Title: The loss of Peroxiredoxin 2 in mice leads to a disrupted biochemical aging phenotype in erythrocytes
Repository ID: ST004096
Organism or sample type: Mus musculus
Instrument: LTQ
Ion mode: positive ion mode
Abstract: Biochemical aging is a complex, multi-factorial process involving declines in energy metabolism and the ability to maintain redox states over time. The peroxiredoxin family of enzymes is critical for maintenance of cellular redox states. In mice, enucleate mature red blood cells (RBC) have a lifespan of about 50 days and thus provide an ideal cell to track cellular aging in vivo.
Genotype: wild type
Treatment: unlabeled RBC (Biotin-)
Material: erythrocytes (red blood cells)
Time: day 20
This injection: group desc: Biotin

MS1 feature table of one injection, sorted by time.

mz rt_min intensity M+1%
275.2 4.44 1.3e4 -
403.4 4.44 1.2e4 -
456.3 4.46 2.7e4 39
611.2 4.46 1.5e4 25
426.1 4.46 7.9e4 29
410.5 4.46 5.1e4 -
412.1 4.47 3.9e4 -
431.3 4.47 2.7e4 41
315.2 4.47 2.1e4 -
348.2 4.47 1.9e4 -
503.8 4.47 1.2e4 -
347.2 4.47 3.6e4 -
365.0 4.47 1.2e4 -
321.1 4.48 1.3e4 -
414.2 4.48 1.2e4 -
220.1 4.49 4.0e4 -
358.3 4.49 1.3e4 -
192.1 4.50 3.0e4 -
540.1 4.50 1.1e4 -
230.1 4.50 3.5e4 -
410.0 4.50 3.1e4 -
810.3 4.50 2.2e4 -
508.2 4.51 1.2e4 52
506.9 4.52 1.6e4 -
505.2 4.52 1.1e4 -
453.2 4.52 3.2e4 -
504.2 4.52 1.9e4 -
122.2 4.52 1.1e4 -
519.3 4.53 2.0e4 -
330.3 4.53 1.6e4 -
484.0 4.53 1.2e4 -
349.2 4.53 1.1e4 -
503.3 4.53 1.1e4 -
270.1 4.54 3.7e4 -
214.1 4.54 3.7e4 -
399.3 4.54 3.5e4 38
377.1 4.54 1.9e4 -
291.2 4.54 1.8e4 -
517.7 4.54 1.2e4 -
406.3 4.54 1.1e4 -
